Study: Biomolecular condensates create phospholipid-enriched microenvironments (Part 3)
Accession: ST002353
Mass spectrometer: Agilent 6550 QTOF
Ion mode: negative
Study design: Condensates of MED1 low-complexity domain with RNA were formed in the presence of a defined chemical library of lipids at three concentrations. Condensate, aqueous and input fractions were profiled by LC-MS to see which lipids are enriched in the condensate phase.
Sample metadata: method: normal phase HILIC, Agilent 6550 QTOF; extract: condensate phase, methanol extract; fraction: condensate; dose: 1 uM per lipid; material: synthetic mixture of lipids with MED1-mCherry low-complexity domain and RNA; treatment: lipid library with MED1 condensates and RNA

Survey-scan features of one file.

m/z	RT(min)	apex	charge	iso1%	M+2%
578.078	0.61	1.7e5	1	27	-
650.099	0.61	1.5e5	1	30	-
208.025	0.61	1.5e5	-	-	-
300.050	0.61	1.5e5	-	-	-
248.020	0.61	1.5e5	-	-	-
636.087	0.61	1.5e5	1	51	-
356.040	0.61	1.4e5	-	-	-
164.035	0.61	1.3e5	-	-	-
388.031	0.61	1.3e5	-	-	-
639.092	0.61	1.2e5	1	27	42
165.020	0.61	1.2e5	-	-	-
155.002	0.61	1.2e5	-	-	-
390.046	0.61	1.0e5	-	-	-
269.248	0.61	1.0e5	-	-	-
658.066	0.61	9.9e4	1	35	-
386.087	0.61	9.7e4	-	-	-
206.010	0.61	9.6e4	-	-	-
254.045	0.61	9.3e4	-	-	-
158.939	0.61	9.1e4	-	-	-
224.021	0.61	8.7e4	-	-	-
190.999	0.61	8.3e4	-	-	-
364.030	0.61	8.3e4	-	-	-
173.000	0.61	8.1e4	-	-	-
239.020	0.61	7.9e4	-	-	-
256.061	0.61	7.7e4	-	-	-
333.037	0.61	7.6e4	-	-	-
219.488	0.61	7.4e4	-	-	-
115.921	0.61	7.3e4	-	-	-
390.013	0.61	7.1e4	-	-	-
241.217	0.61	6.8e4	-	-	-
314.029	0.61	6.8e4	-	-	-
220.025	0.61	6.7e4	-	-	-
260.020	0.61	6.7e4	-	-	-
378.014	0.61	6.3e4	-	-	-
324.031	0.61	6.3e4	-	-	-
332.039	0.61	6.2e4	-	-	-
206.999	0.61	6.1e4	-	-	-
348.034	0.61	6.1e4	-	-	-
233.020	0.61	6.1e4	-	-	-
140.983	0.61	6.0e4	-	-	-
433.064	0.61	5.8e4	-	-	-
222.040	0.61	5.8e4	-	-	-
140.004	0.61	5.6e4	-	-	-
356.007	0.61	5.3e4	-	-	-
454.001	0.61	5.2e4	-	-	-
330.025	0.61	5.2e4	-	-	-
424.032	0.61	5.2e4	-	-	-
334.023	0.61	5.1e4	-	-	-
284.000	0.61	5.1e4	-	-	-
318.028	0.61	5.0e4	-	-	-
329.034	0.61	4.9e4	-	-	-
400.031	0.61	4.8e4	-	-	-
632.086	0.61	4.7e4	-	-	-
313.065	0.62	2.9e5	1	19	-
292.891	0.62	1.1e5	-	-	-
449.097	0.62	7.9e4	-	-	-
435.081	0.62	6.1e4	-	-	-
130.945	0.62	5.4e4	-	-	-
269.002	0.62	4.7e4	-	-	-
130.993	0.62	4.5e4	-	-	-
172.958	0.64	2.2e5	-	-	-
298.035	0.64	1.3e5	-	-	-
248.973	0.66	2.0e6	-	-	-
292.945	0.66	1.0e5	-	-	-
162.983	0.66	9.3e4	-	-	-
233.925	0.66	8.9e4	-	-	-
310.901	0.66	8.7e4	-	-	-
234.922	0.66	7.3e4	-	-	-
393.013	0.66	6.0e4	-	-	-
232.925	0.67	5.3e5	-	-	-
335.046	0.67	1.1e5	-	-	-
194.990	0.67	5.4e4	-	-	-
379.251	0.69	1.0e5	-	-	-
94.995	0.69	9.2e4	-	-	-
88.004	0.69	5.4e4	-	-	-
389.016	0.69	5.1e4	-	-	-
145.038	0.70	3.0e6	-	-	-
391.008	0.70	7.8e5	1	23	-
283.264	0.70	3.6e5	1	20	-
145.540	0.70	2.8e5	-	-	-
233.154	0.70	1.4e5	-	-	-
227.201	0.70	9.5e4	-	-	-
170.082	0.70	9.0e4	-	-	-
239.128	0.70	8.8e4	-	-	-
351.220	0.70	8.7e4	-	-	-
290.099	0.70	5.4e4	-	-	-
123.545	0.70	5.4e4	-	-	-
241.108	0.70	5.3e4	-	-	-
605.155	0.72	4.5e5	1	23	-
194.906	0.72	1.6e5	-	-	-
473.032	0.72	5.3e4	-	-	-
188.983	0.72	5.2e4	-	-	-
223.134	0.72	4.6e4	-	-	-
72.993	0.72	4.5e4	-	-	-
292.087	0.74	6.7e6	1	17	2
123.044	0.74	4.1e5	-	-	-
247.093	0.74	1.3e5	-	-	-
187.072	0.74	6.6e4	-	-	-
118.993	0.74	5.7e4	-	-	-
215.067	0.74	4.6e4	-	-	-
351.049	0.76	1.9e5	-	-	-
249.975	0.76	4.7e4	-	-	-
369.060	0.77	1.6e5	-	-	-
291.087	0.79	2.5e7	-	-	-
273.072	0.79	1.2e5	-	-	-
158.106	0.79	6.3e4	-	-	-
138.985	0.79	5.0e4	-	-	-
138.020	0.79	4.7e4	-	-	-
746.244	0.85	8.4e4	-	-	-
649.124	0.85	8.3e4	-	-	-
718.212	0.85	7.4e4	-	-	-
774.275	0.85	6.1e4	-	-	-
265.148	0.87	7.5e5	1	13	-
421.226	0.87	3.8e5	1	23	-
293.179	0.87	1.7e5	-	-	-
417.210	0.87	1.5e5	-	-	-
279.163	0.87	1.3e5	-	-	-
591.033	0.87	1.3e5	-	-	-
342.944	0.87	1.1e5	-	-	-
307.195	0.87	7.7e4	-	-	-
98.949	0.87	6.6e4	-	-	-
260.947	0.87	6.6e4	-	-	-
323.186	0.87	5.7e4	-	-	-
337.203	0.87	5.6e4	-	-	-
353.211	0.87	4.9e4	-	-	-
299.947	0.89	5.6e6	-	-	-
300.941	0.89	4.9e6	1	4	1
325.185	0.89	2.8e6	1	18	-
339.200	0.89	1.9e6	1	21	5
280.953	0.89	1.3e6	1	5	-
631.291	0.89	1.0e6	1	32	10
294.952	0.89	1.4e5	-	-	-
314.938	0.89	5.7e4	-	-	-
617.275	0.90	1.6e6	1	30	10
603.260	0.90	1.5e6	1	30	10
557.238	0.90	4.0e5	1	26	8
589.243	0.90	3.8e5	1	31	10
713.316	0.90	1.2e5	1	39	-
585.269	0.90	8.6e4	-	-	-
709.300	0.90	8.3e4	-	-	-
643.950	0.90	7.4e4	-	-	-
571.253	0.90	6.4e4	-	-	-
658.925	0.90	5.9e4	-	-	-
615.920	0.92	2.0e6	1	10	9
598.893	0.92	1.9e5	-	-	-
728.047	0.92	9.5e4	-	-	-
435.958	0.97	1.1e6	1	10	9
421.942	0.97	1.1e5	-	-	-
282.949	0.97	7.4e4	-	-	-
298.949	1.00	2.6e7	-	-	-
312.172	1.00	5.1e5	-	-	-
489.277	1.00	1.3e5	1	33	-
665.390	1.00	7.4e4	-	-	-
297.152	1.02	9.7e5	1	18	-
313.169	1.02	1.4e5	-	-	-
327.184	1.02	1.3e5	-	-	-
651.375	1.02	1.3e5	1	43	-
637.359	1.04	1.4e5	1	40	-
311.169	1.07	2.9e6	-	-	-
168.990	1.07	2.3e5	-	-	-
623.344	1.07	1.0e5	1	42	-
473.282	1.09	2.0e5	1	30	-
212.980	1.09	9.4e4	-	-	-
126.953	1.10	9.4e4	-	-	-
419.043	1.12	4.9e4	-	-	-
146.966	1.15	6.1e4	-	-	-
309.102	1.17	1.7e6	1	14	-
248.974	1.17	1.4e6	1	2	-
161.914	1.17	2.3e5	-	-	-
207.012	1.17	1.5e5	1	13	-
485.283	1.19	3.6e6	1	28	5
110.976	1.19	5.4e5	-	-	-
162.983	1.19	1.4e5	-	-	-
118.993	1.19	8.2e4	-	-	-
971.570	1.19	6.3e4	-	-	-
133.992	1.20	2.0e6	1	4	4
112.986	1.20	9.8e5	-	-	-
171.011	1.20	6.4e5	1	8	-
68.996	1.20	1.5e5	-	-	-
169.017	1.20	1.3e5	-	-	-
80.965	1.20	1.1e5	-	-	-
154.064	1.20	1.0e5	-	-	-
144.992	1.20	7.8e4	-	-	-
490.983	1.20	6.7e4	-	-	-
218.986	1.20	6.3e4	-	-	-
155.071	1.20	6.1e4	-	-	-
155.002	1.20	5.6e4	-	-	-
174.005	1.20	5.5e4	-	-	-
461.107	1.20	4.9e4	-	-	-
185.014	1.20	4.9e4	-	-	-
427.989	1.20	4.8e4	-	-	-
140.986	1.20	4.5e4	-	-	-
183.033	1.20	4.5e4	-	-	-
426.083	1.22	1.6e6	1	15	6
463.100	1.22	3.3e5	1	18	-
777.372	1.22	2.9e5	1	45	12
182.980	1.22	1.3e5	-	-	-
475.068	1.22	8.7e4	-	-	-
403.066	1.24	5.2e5	1	14	6
326.031	1.24	4.4e5	1	20	4
